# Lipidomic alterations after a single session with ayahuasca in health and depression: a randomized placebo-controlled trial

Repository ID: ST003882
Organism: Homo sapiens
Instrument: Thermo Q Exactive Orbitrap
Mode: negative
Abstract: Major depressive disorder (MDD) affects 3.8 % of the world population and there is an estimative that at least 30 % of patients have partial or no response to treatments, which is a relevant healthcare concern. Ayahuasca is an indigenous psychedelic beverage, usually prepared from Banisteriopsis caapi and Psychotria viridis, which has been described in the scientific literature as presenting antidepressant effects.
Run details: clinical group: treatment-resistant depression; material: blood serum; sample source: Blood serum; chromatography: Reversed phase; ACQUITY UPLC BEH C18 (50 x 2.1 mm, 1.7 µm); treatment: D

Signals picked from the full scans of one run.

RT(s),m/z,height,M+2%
413,209.004,1.0e5,-
413,457.998,7.1e4,-
416,141.061,1.3e5,-
416,187.134,8.8e4,-
416,245.103,7.2e4,-
416,280.236,8.2e4,-
417,213.016,7.3e4,-
418,283.192,8.1e4,-
418,116.080,7.5e4,-
419,216.919,1.4e5,-
419,157.051,1.2e5,-
419,213.113,7.4e4,-
419,428.915,7.2e4,-
419,316.925,7.2e4,-
420,146.960,1.5e5,-
420,539.346,7.7e4,-
421,141.011,2.6e5,-
421,530.302,1.0e5,-
421,285.207,9.1e4,-
421,229.045,9.1e4,-
422,636.349,3.4e5,-
422,148.970,3.2e5,-
422,149.009,7.7e4,-
422,111.020,7.4e4,-
422,156.951,7.2e4,-
422,347.878,1.1e5,-
422,712.335,9.6e4,-
422,313.165,8.8e4,-
423,480.309,1.0e5,-
423,508.813,7.7e4,-
423,176.981,7.2e4,-
424,188.898,2.3e5,-
425,146.972,1.8e5,-
425,637.353,1.3e5,-
425,423.384,1.1e5,-
425,361.012,8.8e4,-
425,492.246,8.4e4,-
425,445.257,8.3e4,-
425,431.228,7.9e4,-
425,569.222,7.5e4,-
425,406.936,7.4e4,-
425,249.150,7.4e4,-
425,396.146,7.2e4,-
425,146.961,1.3e5,-
425,182.989,7.3e4,-
426,393.278,1.7e5,-
426,364.928,1.1e5,-
426,401.218,1.1e5,-
426,395.274,7.3e4,-
427,141.062,1.3e5,-
427,356.977,9.8e4,-
427,276.931,8.7e4,-
428,178.095,9.7e4,-
428,361.187,8.4e4,-
428,169.017,7.9e4,-
428,145.087,7.2e4,-
428,256.919,1.5e5,-
428,140.973,1.1e5,-
428,233.978,8.9e4,-
429,619.300,1.1e5,-
430,216.989,1.4e5,-
430,149.009,7.4e4,-
431,522.239,8.7e4,-
431,176.981,7.8e4,-
433,237.950,1.0e5,-
433,572.804,8.0e4,-
433,153.092,7.4e4,-
433,131.061,7.2e4,-
433,140.972,1.3e5,-
433,372.865,1.1e5,-
433,139.023,8.4e4,-
433,319.034,8.1e4,-
434,412.874,9.0e4,-
434,253.144,8.7e4,-
434,406.936,8.0e4,-
435,581.365,1.6e5,-
435,314.916,9.7e4,-
435,539.345,8.4e4,-
435,213.077,7.9e4,-
436,146.960,1.5e5,-
436,391.305,7.2e4,-
437,371.170,8.3e4,-
437,285.207,8.1e4,-
439,591.280,2.7e5,-
439,520.281,2.6e5,-
439,465.335,1.8e5,-
439,465.280,1.2e5,-
439,603.250,1.1e5,-
439,298.156,8.3e4,-
439,497.315,7.5e4,-
439,146.918,7.4e4,-
439,465.038,7.3e4,-
439,396.146,7.2e4,-
439,215.165,7.1e4,-
439,146.960,1.4e5,-
439,116.080,9.8e4,-
439,389.182,7.8e4,-
439,286.951,7.5e4,-
439,127.076,7.5e4,-
439,389.076,7.5e4,-
439,141.026,7.2e4,-
440,327.181,1.1e5,-
440,255.124,7.1e4,-
441,173.045,7.5e4,-
441,336.894,1.0e5,-
441,243.160,1.0e5,-
441,490.873,8.6e4,-
442,217.087,1.2e5,-
442,465.352,7.2e4,-
443,178.095,7.9e4,-
444,257.239,1.0e5,-
444,187.134,9.0e4,-
444,407.265,8.6e4,-
444,127.076,7.5e4,-
445,125.900,1.1e5,-
445,165.041,8.4e4,-
445,131.061,7.9e4,-
446,141.023,2.9e5,-
446,217.014,2.8e5,-
446,216.916,1.2e5,-
446,225.113,9.0e4,-
446,249.150,7.8e4,-
447,387.202,1.0e5,-
447,274.962,8.8e4,-
447,157.994,7.8e4,-
447,185.028,7.8e4,-
447,209.004,1.0e5,-
447,673.432,9.3e4,-
447,510.329,8.8e4,-
447,153.092,8.2e4,-
447,211.931,7.2e4,-
448,380.032,3.4e5,-
448,420.297,3.0e5,-
448,445.257,1.7e5,-
448,513.303,1.3e5,-
448,141.024,1.3e5,-
448,400.307,1.0e5,-
448,417.099,9.2e4,-
448,116.921,9.1e4,-
449,353.013,3.7e5,-
449,275.026,1.2e5,-
449,161.045,1.1e5,-
449,336.952,9.3e4,-
449,175.097,9.3e4,-
449,104.332,8.0e4,-
449,218.963,7.5e4,-
449,285.134,7.3e4,-
450,136.863,1.4e5,-
450,125.900,1.4e5,-
450,417.551,1.2e5,-
450,531.284,1.2e5,-
450,593.278,1.0e5,-
450,142.012,8.6e4,-
450,217.089,1.3e5,-
450,141.061,1.3e5,-
450,424.856,9.5e4,-
452,201.077,1.4e5,-
452,314.916,9.8e4,-
452,259.155,8.5e4,-
452,276.931,8.4e4,-
452,390.294,7.2e4,-
452,221.182,7.1e4,-
453,142.910,1.3e5,-
453,140.972,1.3e5,-
453,434.932,1.1e5,-
453,118.041,8.4e4,-
453,227.092,8.9e4,-
453,336.894,8.1e4,-
453,213.015,7.1e4,-
454,141.011,2.7e5,-
454,217.017,1.1e5,-
454,178.095,9.8e4,-
454,131.061,8.1e4,-
455,146.960,1.4e5,-
455,352.949,1.0e5,-
455,269.013,8.7e4,-
455,255.124,7.3e4,-
457,141.063,1.1e5,-
457,572.805,9.1e4,-
457,213.077,8.4e4,-
457,435.861,8.2e4,-
457,225.113,7.5e4,-
458,433.955,1.1e5,-
458,163.040,9.2e4,-
458,249.150,7.7e4,-
458,300.081,8.3e4,-
458,230.028,8.2e4,-
458,169.017,8.1e4,-
458,171.066,7.7e4,-
460,290.906,8.1e4,-
460,412.874,7.4e4,-
461,385.970,1.5e5,-
461,286.951,7.5e4,-
462,512.838,8.1e4,-
463,182.989,7.9e4,-
463,156.951,7.6e4,-
464,161.045,9.6e4,-
464,141.011,2.5e5,-
464,225.113,8.1e4,-
464,175.098,8.0e4,-
